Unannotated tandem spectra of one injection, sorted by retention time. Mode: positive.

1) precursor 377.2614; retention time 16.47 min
69.069 → 19; 81.069 → 73; 93.071 → 26; 95.085 → 100; 107.085 → 69; 109.101 → 71; 121.101 → 69; 123.117 → 43; 135.117 → 33; 137.132 → 28; 149.131 → 40; 163.146 → 27; 177.163 → 20; 273.255 → 33

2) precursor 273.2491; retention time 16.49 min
69.069 → 31; 81.069 → 81; 93.069 → 44; 95.085 → 100; 107.084 → 78; 109.100 → 68; 121.100 → 55; 123.116 → 41; 135.117 → 37; 149.132 → 49; 161.131 → 21; 163.147 → 38; 177.163 → 24; 217.195 → 19

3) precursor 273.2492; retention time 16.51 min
67.053 → 24; 69.069 → 27; 81.069 → 93; 93.070 → 44; 95.085 → 100; 107.085 → 73; 109.100 → 81; 121.100 → 66; 123.116 → 38; 135.116 → 49; 149.131 → 50; 161.133 → 24; 163.147 → 38; 177.164 → 23

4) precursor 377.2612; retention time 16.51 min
69.069 → 19; 81.070 → 72; 93.070 → 29; 95.085 → 100; 107.085 → 57; 109.101 → 78; 121.101 → 63; 123.116 → 38; 135.116 → 40; 137.132 → 23; 149.131 → 43; 163.147 → 28; 177.162 → 19; 273.256 → 38

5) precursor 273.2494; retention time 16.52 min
67.053 → 26; 69.069 → 34; 81.069 → 95; 93.070 → 48; 95.085 → 100; 107.085 → 72; 109.101 → 83; 121.101 → 65; 123.115 → 44; 135.117 → 46; 149.132 → 55; 161.132 → 21; 163.147 → 38; 177.162 → 26

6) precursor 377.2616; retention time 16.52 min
69.069 → 19; 81.069 → 66; 93.069 → 29; 95.085 → 100; 107.085 → 59; 109.101 → 76; 121.100 → 70; 123.116 → 43; 135.116 → 44; 137.131 → 25; 149.132 → 38; 163.147 → 27; 177.162 → 19; 273.257 → 36

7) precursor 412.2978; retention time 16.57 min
67.054 → 22; 81.070 → 69; 93.070 → 26; 95.085 → 77; 107.085 → 45; 109.101 → 100; 121.101 → 57; 123.116 → 56; 135.116 → 36; 137.131 → 25; 149.133 → 64; 163.148 → 48; 217.196 → 27; 273.254 → 34

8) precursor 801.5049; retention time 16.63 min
95.084 → 8; 109.101 → 26; 123.117 → 9; 135.116 → 13; 149.133 → 17; 163.147 → 16; 269.227 → 13; 271.240 → 49; 272.243 → 17; 373.236 → 9; 375.252 → 100; 376.255 → 30; 391.244 → 13; 393.261 → 10

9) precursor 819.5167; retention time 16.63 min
109.098 → 11; 163.146 → 13; 271.239 → 30; 289.252 → 10; 375.252 → 100; 376.250 → 27; 377.251 → 7; 391.244 → 23; 392.241 → 9; 393.257 → 27; 394.256 → 10; 765.490 → 32; 766.489 → 9; 767.483 → 8

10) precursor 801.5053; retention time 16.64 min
109.100 → 20; 135.115 → 12; 149.134 → 10; 163.144 → 6; 175.145 → 7; 269.223 → 9; 271.244 → 28; 272.242 → 9; 287.234 → 7; 373.233 → 6; 375.252 → 100; 376.256 → 17; 391.254 → 9; 393.263 → 8

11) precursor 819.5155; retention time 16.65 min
109.101 → 20; 135.118 → 9; 269.224 → 9; 271.241 → 37; 373.237 → 13; 375.249 → 100; 376.257 → 23; 391.241 → 17; 393.260 → 43; 394.264 → 8; 765.497 → 27; 765.585 → 10; 766.496 → 20; 767.475 → 9

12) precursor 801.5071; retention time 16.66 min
109.101 → 22; 121.098 → 8; 135.116 → 7; 149.131 → 15; 215.177 → 9; 269.225 → 7; 271.241 → 43; 272.245 → 7; 373.235 → 8; 375.251 → 100; 376.257 → 20; 391.246 → 12; 393.264 → 10; 479.252 → 6

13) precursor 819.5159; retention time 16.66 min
109.100 → 26; 121.101 → 10; 149.131 → 10; 269.226 → 8; 271.241 → 38; 272.243 → 10; 375.254 → 100; 376.261 → 27; 391.250 → 12; 393.261 → 38; 394.270 → 9; 765.485 → 35; 765.594 → 8; 766.486 → 18

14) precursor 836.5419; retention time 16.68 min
269.213 → 8; 271.240 → 37; 375.255 → 100; 376.261 → 15; 377.265 → 8; 393.265 → 45; 394.261 → 12; 765.490 → 66; 765.620 → 19; 766.497 → 42; 767.512 → 10; 783.498 → 15; 783.561 → 15; 801.575 → 9

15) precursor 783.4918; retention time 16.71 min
109.102 → 13; 119.082 → 16; 121.098 → 13; 135.114 → 14; 149.131 → 12; 201.159 → 13; 269.222 → 15; 271.242 → 52; 289.251 → 15; 375.252 → 100; 376.251 → 26; 391.241 → 14; 393.260 → 75; 394.271 → 20

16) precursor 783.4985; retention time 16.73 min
107.086 → 11; 109.100 → 34; 121.099 → 19; 149.132 → 30; 161.131 → 17; 163.143 → 15; 269.222 → 17; 271.240 → 68; 272.246 → 22; 289.246 → 22; 375.253 → 100; 376.258 → 29; 393.262 → 71; 394.266 → 19

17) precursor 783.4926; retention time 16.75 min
109.099 → 32; 135.116 → 12; 149.131 → 20; 161.133 → 12; 175.148 → 21; 269.227 → 13; 271.241 → 44; 272.242 → 19; 289.250 → 16; 375.249 → 93; 376.258 → 30; 391.241 → 15; 393.264 → 100; 394.265 → 14

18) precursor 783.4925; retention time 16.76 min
81.071 → 14; 109.102 → 28; 135.119 → 11; 147.115 → 12; 149.135 → 18; 163.148 → 15; 269.228 → 13; 271.242 → 57; 272.238 → 16; 289.251 → 22; 375.249 → 100; 376.256 → 22; 393.256 → 62; 394.268 → 19

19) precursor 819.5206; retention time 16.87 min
269.224 → 23; 271.240 → 88; 272.243 → 15; 287.238 → 17; 289.249 → 40; 373.233 → 17; 375.253 → 100; 376.252 → 23; 391.246 → 31; 392.246 → 22; 393.277 → 18; 765.485 → 68; 766.488 → 38; 767.482 → 17

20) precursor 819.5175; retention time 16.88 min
149.132 → 11; 269.222 → 14; 271.241 → 57; 272.239 → 10; 287.229 → 13; 289.250 → 19; 373.234 → 22; 375.250 → 100; 376.254 → 17; 391.243 → 22; 393.258 → 8; 765.493 → 52; 766.490 → 29; 767.497 → 9

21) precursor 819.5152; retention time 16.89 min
149.132 → 17; 215.179 → 13; 269.231 → 21; 271.241 → 66; 272.240 → 19; 289.249 → 16; 373.232 → 29; 375.250 → 100; 376.257 → 26; 391.248 → 27; 393.265 → 14; 765.491 → 51; 766.494 → 43; 767.488 → 13

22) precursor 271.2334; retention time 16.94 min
81.069 → 58; 93.070 → 54; 95.086 → 100; 105.069 → 64; 107.085 → 68; 109.101 → 64; 119.085 → 76; 121.099 → 85; 133.099 → 54; 145.100 → 55; 147.114 → 51; 187.147 → 54; 215.176 → 72; 229.193 → 63

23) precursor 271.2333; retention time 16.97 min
81.070 → 64; 93.070 → 54; 95.085 → 100; 105.069 → 61; 107.085 → 85; 109.101 → 79; 119.084 → 66; 121.100 → 92; 133.100 → 53; 145.101 → 55; 161.130 → 53; 201.161 → 54; 215.178 → 85; 229.194 → 65

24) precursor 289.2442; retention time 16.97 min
81.070 → 89; 93.070 → 48; 95.086 → 100; 105.069 → 38; 107.084 → 97; 109.102 → 58; 119.085 → 39; 121.101 → 47; 133.099 → 58; 135.115 → 79; 147.116 → 37; 149.130 → 88; 161.131 → 38; 231.212 → 44

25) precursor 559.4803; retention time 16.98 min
81.069 → 18; 109.101 → 20; 121.098 → 18; 133.100 → 40; 135.115 → 36; 149.132 → 16; 189.169 → 17; 191.176 → 22; 201.161 → 16; 203.178 → 84; 215.177 → 20; 217.191 → 35; 541.483 → 31; 559.480 → 100

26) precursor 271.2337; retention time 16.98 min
81.070 → 59; 95.085 → 100; 105.070 → 57; 107.085 → 74; 109.101 → 54; 119.085 → 54; 121.101 → 75; 133.101 → 51; 135.117 → 51; 145.100 → 56; 161.132 → 51; 201.164 → 57; 215.178 → 65; 229.194 → 61

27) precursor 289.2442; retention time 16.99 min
81.069 → 89; 93.069 → 75; 95.086 → 83; 107.084 → 70; 109.100 → 63; 121.100 → 68; 123.117 → 37; 133.101 → 36; 135.115 → 100; 147.114 → 42; 149.132 → 80; 161.132 → 48; 175.147 → 40; 231.209 → 49

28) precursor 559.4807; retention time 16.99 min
81.073 → 14; 95.084 → 16; 121.101 → 15; 133.101 → 24; 135.116 → 34; 149.131 → 12; 203.177 → 75; 217.196 → 24; 229.192 → 13; 355.296 → 12; 369.313 → 18; 541.470 → 23; 542.475 → 15; 559.484 → 100

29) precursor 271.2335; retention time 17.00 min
81.069 → 73; 93.070 → 55; 95.085 → 100; 105.069 → 62; 107.085 → 85; 109.101 → 77; 119.084 → 61; 121.101 → 93; 133.101 → 53; 135.115 → 55; 161.132 → 59; 201.163 → 61; 215.178 → 86; 229.193 → 63

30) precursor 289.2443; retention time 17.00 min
81.069 → 78; 93.070 → 58; 95.084 → 89; 107.086 → 74; 109.101 → 66; 119.084 → 41; 121.101 → 50; 133.102 → 35; 135.116 → 100; 147.116 → 37; 149.132 → 76; 161.130 → 32; 175.148 → 39; 231.209 → 43

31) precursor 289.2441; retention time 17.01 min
81.070 → 73; 93.070 → 46; 95.085 → 81; 107.084 → 79; 109.101 → 56; 121.101 → 65; 133.102 → 32; 135.115 → 100; 147.117 → 36; 149.132 → 74; 161.132 → 34; 163.146 → 34; 175.148 → 42; 231.211 → 40

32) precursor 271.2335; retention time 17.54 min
95.085 → 86; 105.069 → 49; 107.085 → 53; 109.099 → 73; 119.085 → 52; 121.101 → 64; 133.100 → 57; 145.098 → 69; 159.115 → 50; 161.131 → 52; 187.146 → 61; 213.165 → 47; 215.179 → 100; 229.196 → 68

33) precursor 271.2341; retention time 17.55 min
81.070 → 70; 93.070 → 53; 95.086 → 100; 105.070 → 61; 107.085 → 72; 109.101 → 68; 121.100 → 90; 133.100 → 53; 135.116 → 51; 161.133 → 51; 201.160 → 69; 213.163 → 67; 215.177 → 92; 229.194 → 77

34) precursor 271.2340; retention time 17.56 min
95.086 → 100; 105.070 → 73; 107.086 → 77; 109.101 → 71; 119.085 → 66; 121.101 → 81; 133.100 → 69; 135.115 → 59; 145.099 → 77; 147.117 → 58; 201.163 → 71; 213.164 → 81; 215.179 → 98; 229.194 → 100

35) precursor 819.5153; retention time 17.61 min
267.209 → 25; 273.262 → 9; 285.220 → 29; 286.236 → 8; 303.225 → 9; 371.221 → 15; 389.228 → 100; 390.236 → 26; 407.239 → 64; 408.251 → 16; 765.493 → 68; 765.675 → 10; 766.495 → 37; 767.501 → 11

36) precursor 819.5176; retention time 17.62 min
225.161 → 8; 267.212 → 20; 273.259 → 11; 285.216 → 23; 371.224 → 19; 372.225 → 10; 389.231 → 100; 390.229 → 43; 391.288 → 9; 407.240 → 53; 408.244 → 8; 765.479 → 74; 766.493 → 37; 767.492 → 13

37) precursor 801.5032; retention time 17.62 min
109.100 → 13; 267.208 → 23; 269.248 → 10; 271.236 → 18; 273.264 → 13; 285.223 → 42; 361.237 → 10; 371.221 → 20; 375.260 → 10; 389.231 → 100; 390.230 → 12; 407.249 → 31; 407.316 → 12; 493.231 → 11

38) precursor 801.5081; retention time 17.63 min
135.116 → 8; 267.205 → 15; 271.249 → 20; 273.258 → 8; 285.225 → 22; 303.242 → 8; 371.229 → 20; 372.226 → 9; 389.233 → 100; 390.231 → 22; 393.274 → 11; 407.242 → 36; 408.245 → 10; 493.255 → 7

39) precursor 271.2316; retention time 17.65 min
81.069 → 75; 95.085 → 100; 105.070 → 54; 107.085 → 86; 109.100 → 75; 119.085 → 80; 121.100 → 73; 145.101 → 61; 159.115 → 56; 201.165 → 63; 213.163 → 63; 215.179 → 90; 228.184 → 60; 229.193 → 99

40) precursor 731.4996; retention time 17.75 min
123.113 → 16; 269.225 → 89; 270.226 → 21; 271.242 → 13; 287.234 → 91; 288.241 → 18; 305.248 → 32; 391.249 → 16; 659.466 → 15; 677.479 → 100; 678.488 → 55; 678.600 → 12; 679.484 → 16; 695.481 → 19

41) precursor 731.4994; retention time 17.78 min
109.099 → 8; 269.225 → 94; 270.228 → 17; 271.238 → 10; 287.236 → 76; 288.241 → 16; 305.245 → 28; 391.248 → 13; 659.467 → 15; 660.466 → 8; 677.471 → 100; 678.477 → 45; 679.477 → 10; 695.493 → 17

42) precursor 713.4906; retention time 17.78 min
109.102 → 12; 135.114 → 12; 147.118 → 14; 189.161 → 11; 269.224 → 100; 270.232 → 22; 287.237 → 87; 288.240 → 14; 305.248 → 35; 659.448 → 13; 659.499 → 11; 677.472 → 59; 678.481 → 31; 679.449 → 12

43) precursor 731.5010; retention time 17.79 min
121.099 → 7; 269.225 → 93; 270.227 → 17; 271.239 → 8; 287.235 → 75; 288.238 → 13; 305.247 → 31; 391.250 → 10; 659.463 → 16; 660.469 → 8; 677.475 → 100; 678.479 → 47; 679.477 → 9; 695.486 → 14

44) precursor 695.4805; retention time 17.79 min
95.084 → 15; 109.101 → 19; 135.120 → 12; 147.117 → 11; 149.133 → 12; 163.150 → 11; 175.148 → 12; 269.227 → 100; 270.227 → 23; 287.236 → 82; 288.237 → 17; 305.250 → 20; 677.472 → 26; 678.483 → 15

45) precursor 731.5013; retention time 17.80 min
161.132 → 6; 269.226 → 92; 270.227 → 21; 287.235 → 75; 288.238 → 16; 305.245 → 28; 391.244 → 13; 659.461 → 16; 660.467 → 7; 677.473 → 100; 678.478 → 47; 679.479 → 9; 695.485 → 13; 696.484 → 8

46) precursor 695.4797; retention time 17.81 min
119.085 → 13; 121.100 → 17; 123.115 → 15; 133.101 → 13; 135.120 → 12; 161.132 → 14; 213.161 → 15; 269.224 → 100; 270.230 → 15; 287.235 → 60; 288.242 → 18; 305.245 → 19; 677.474 → 29; 678.478 → 17

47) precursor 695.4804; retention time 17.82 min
95.086 → 11; 109.100 → 9; 119.084 → 11; 121.102 → 14; 135.115 → 14; 149.134 → 10; 161.132 → 12; 269.224 → 100; 270.227 → 20; 287.236 → 58; 288.239 → 11; 305.245 → 19; 677.478 → 30; 678.480 → 12

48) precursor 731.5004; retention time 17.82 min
109.100 → 7; 269.225 → 91; 270.226 → 18; 287.235 → 73; 288.240 → 15; 305.247 → 28; 391.244 → 13; 659.459 → 16; 660.473 → 7; 677.473 → 100; 678.479 → 51; 679.484 → 9; 695.481 → 16; 696.485 → 7

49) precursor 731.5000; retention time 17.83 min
213.163 → 7; 269.225 → 100; 270.230 → 20; 287.237 → 66; 288.240 → 15; 305.247 → 27; 391.244 → 14; 659.465 → 20; 660.464 → 10; 677.474 → 95; 678.477 → 44; 679.476 → 9; 695.478 → 12; 696.478 → 8

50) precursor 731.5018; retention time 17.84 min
109.100 → 8; 269.225 → 100; 270.228 → 18; 287.237 → 83; 288.241 → 14; 305.245 → 30; 306.245 → 8; 391.246 → 11; 659.464 → 14; 660.462 → 8; 677.475 → 97; 678.480 → 44; 679.485 → 8; 695.480 → 13

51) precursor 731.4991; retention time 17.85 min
147.116 → 6; 269.225 → 100; 270.230 → 18; 287.235 → 71; 288.239 → 17; 305.246 → 28; 391.246 → 10; 659.465 → 14; 660.467 → 9; 677.474 → 86; 678.480 → 40; 679.482 → 9; 695.490 → 10; 696.499 → 7

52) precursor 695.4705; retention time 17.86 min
107.086 → 9; 109.101 → 12; 123.115 → 10; 135.115 → 13; 147.116 → 11; 159.115 → 11; 161.133 → 11; 213.163 → 13; 269.225 → 100; 270.229 → 20; 287.234 → 61; 305.247 → 15; 677.472 → 25; 678.468 → 13

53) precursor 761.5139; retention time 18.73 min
257.223 → 31; 258.240 → 9; 269.227 → 14; 285.220 → 32; 287.232 → 48; 288.240 → 15; 305.248 → 17; 317.245 → 17; 675.460 → 100; 676.459 → 51; 677.464 → 12; 693.467 → 21; 707.494 → 29; 708.501 → 15

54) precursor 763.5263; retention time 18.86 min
269.223 → 34; 287.236 → 100; 288.240 → 21; 305.247 → 21; 306.252 → 12; 319.259 → 91; 320.285 → 18; 391.243 → 31; 677.469 → 36; 678.432 → 14; 678.487 → 13; 709.498 → 51; 710.506 → 20; 727.498 → 12

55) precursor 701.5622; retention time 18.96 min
95.085 → 31; 109.101 → 44; 121.096 → 17; 123.115 → 21; 135.114 → 16; 149.131 → 21; 163.150 → 22; 177.163 → 21; 203.176 → 18; 217.193 → 19; 273.257 → 84; 274.258 → 33; 333.275 → 100; 334.284 → 24

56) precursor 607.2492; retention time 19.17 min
547.251 → 4; 607.252 → 100

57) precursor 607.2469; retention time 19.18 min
229.124 → 4; 547.247 → 4; 579.288 → 4; 607.250 → 100

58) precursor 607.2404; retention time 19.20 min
107.086 → 100; 547.212 → 58; 579.250 → 64

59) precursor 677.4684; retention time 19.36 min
109.101 → 20; 121.098 → 11; 131.087 → 11; 133.098 → 11; 135.117 → 15; 149.131 → 12; 163.143 → 12; 269.224 → 100; 270.229 → 30; 271.242 → 12; 287.236 → 47; 288.242 → 15; 659.462 → 13; 660.477 → 12

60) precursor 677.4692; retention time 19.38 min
93.069 → 10; 95.086 → 14; 109.103 → 10; 119.086 → 13; 121.101 → 11; 135.116 → 11; 147.114 → 17; 161.130 → 11; 203.182 → 10; 213.165 → 10; 269.226 → 100; 270.229 → 23; 287.236 → 42; 659.468 → 10

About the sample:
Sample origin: Eremophila galeata
Instrument: micrOTOF-Q II
Study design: Leaf extracts of 291 species and subspecies of the plant tribe Myoporeae, mainly Eremophila, were profiled by untargeted LC-MS/MS to build a molecular network of chemical diversity. Samples are grouped by phylogenetic clade, leaf traits, pollination, distribution and traditional use. Pooled QC samples are included.
Run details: material: leaf extract; setting: eremean; phylogenetic clade: h11
Project: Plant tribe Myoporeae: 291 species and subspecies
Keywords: Eremophila, Scrophulariaceae, Myoporeae, diterpenoid, serrulatane, viscidane
